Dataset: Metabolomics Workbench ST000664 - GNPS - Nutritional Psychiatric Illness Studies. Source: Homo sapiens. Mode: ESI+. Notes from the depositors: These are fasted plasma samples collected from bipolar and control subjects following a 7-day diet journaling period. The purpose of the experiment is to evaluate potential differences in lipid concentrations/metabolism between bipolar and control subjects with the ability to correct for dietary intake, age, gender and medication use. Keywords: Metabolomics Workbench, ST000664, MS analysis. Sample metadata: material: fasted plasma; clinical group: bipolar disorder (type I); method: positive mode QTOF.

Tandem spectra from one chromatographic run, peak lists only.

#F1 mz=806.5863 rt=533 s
184.073:100 495.448:4 505.394:5 507.403:8 589.459:4 601.512:6 623.497:17 623.520:5 643.029:4 650.432:4 650.449:4 721.484:6 743.451:8 746.614:4 747.479:6 789.630:9

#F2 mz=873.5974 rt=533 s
59.062:8 116.969:5 184.075:25 185.077:4 195.036:94 574.494:4 575.505:7 576.504:11 600.517:4 693.700:3 711.699:5 815.712:3 855.747:3 856.747:3 873.593:100

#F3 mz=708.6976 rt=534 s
59.063:9 155.143:3 183.172:3 263.237:4 409.330:12 411.348:91 437.363:19 439.376:2 463.377:14 465.397:9 491.410:100 493.432:3 519.441:90 521.458:9 547.472:19 575.504:4 632.630:3 673.580:2 691.594:4

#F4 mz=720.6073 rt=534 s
59.063:4 147.118:3 161.133:3 184.073:3 189.164:3 215.178:2 233.227:3 243.205:2 257.221:3 259.243:3 335.229:5 369.353:100 425.374:3 439.388:2 447.349:4 465.386:2 519.443:10 521.447:2 533.476:2 547.468:4 573.480:6 575.509:2 579.511:7 579.532:12 579.559:3 601.530:3 605.538:3 621.629:3 703.547:8 703.580:7 720.606:95

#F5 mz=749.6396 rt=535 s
59.063:13 264.269:5 282.274:1 432.357:1 433.352:1 433.370:1 602.627:1 614.626:3 632.631:29 650.642:8 689.522:1 747.256:1 749.634:100

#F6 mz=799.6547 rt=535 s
59.063:4 184.073:5 217.018:17 218.019:3 411.047:19 411.080:1 412.051:6 515.359:1 526.409:1 587.061:1 588.040:1 605.077:6 606.080:3 695.595:1 714.591:1 722.594:1 737.477:1 781.634:1 781.718:1 799.651:100

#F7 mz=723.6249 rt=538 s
59.062:18 264.270:2 319.194:1 319.215:1 338.271:1 369.351:3 370.366:1 453.227:1 580.366:3 608.581:2 608.613:1 632.625:2 632.650:1 650.655:1 663.459:1 663.502:1 664.481:1 706.501:23 706.575:2 706.598:1 721.300:1 723.621:100

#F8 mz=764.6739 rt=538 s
59.062:3 100.113:20 184.071:4 340.283:5 440.400:3 447.327:7 448.324:4 448.348:6 537.473:5 575.476:4 579.535:72 623.506:7 626.519:3 704.553:3 746.593:7 747.564:4 764.669:100

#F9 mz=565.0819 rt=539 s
116.968:2 195.036:23 268.949:4 310.998:5 329.007:10 353.041:3 371.055:100 565.084:8

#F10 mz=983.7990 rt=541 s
235.143:1 307.295:2 417.373:2 427.361:1 429.374:19 443.937:2 445.369:50 503.423:6 603.534:2 638.481:2 789.582:5 789.608:6 789.691:1 948.723:1 966.719:1 966.799:2 980.629:1 983.788:100

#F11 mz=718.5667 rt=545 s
59.062:6 123.121:2 135.116:2 147.124:2 161.131:5 184.073:6 185.082:1 229.197:4 243.206:2 245.225:2 259.241:2 333.198:3 369.354:66 369.384:3 603.544:7 658.339:3 683.552:16 683.609:4 701.346:4 701.586:4 701.604:4 701.617:19 709.547:4 718.576:100

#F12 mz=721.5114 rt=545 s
59.062:25 165.158:5 266.276:18 317.215:7 335.238:7 336.222:4 369.354:72 370.352:100 381.321:9 382.307:9 382.327:5 397.270:40 422.368:5 422.390:5 423.346:12 424.384:6 448.366:10 451.225:58 575.502:6 576.495:16 580.526:16 604.650:12 616.609:6 616.657:21 622.625:10 622.651:26 622.695:6 634.650:71 686.546:8 686.573:15 686.594:4 686.620:8 686.646:8 704.561:6 704.587:9 719.170:6
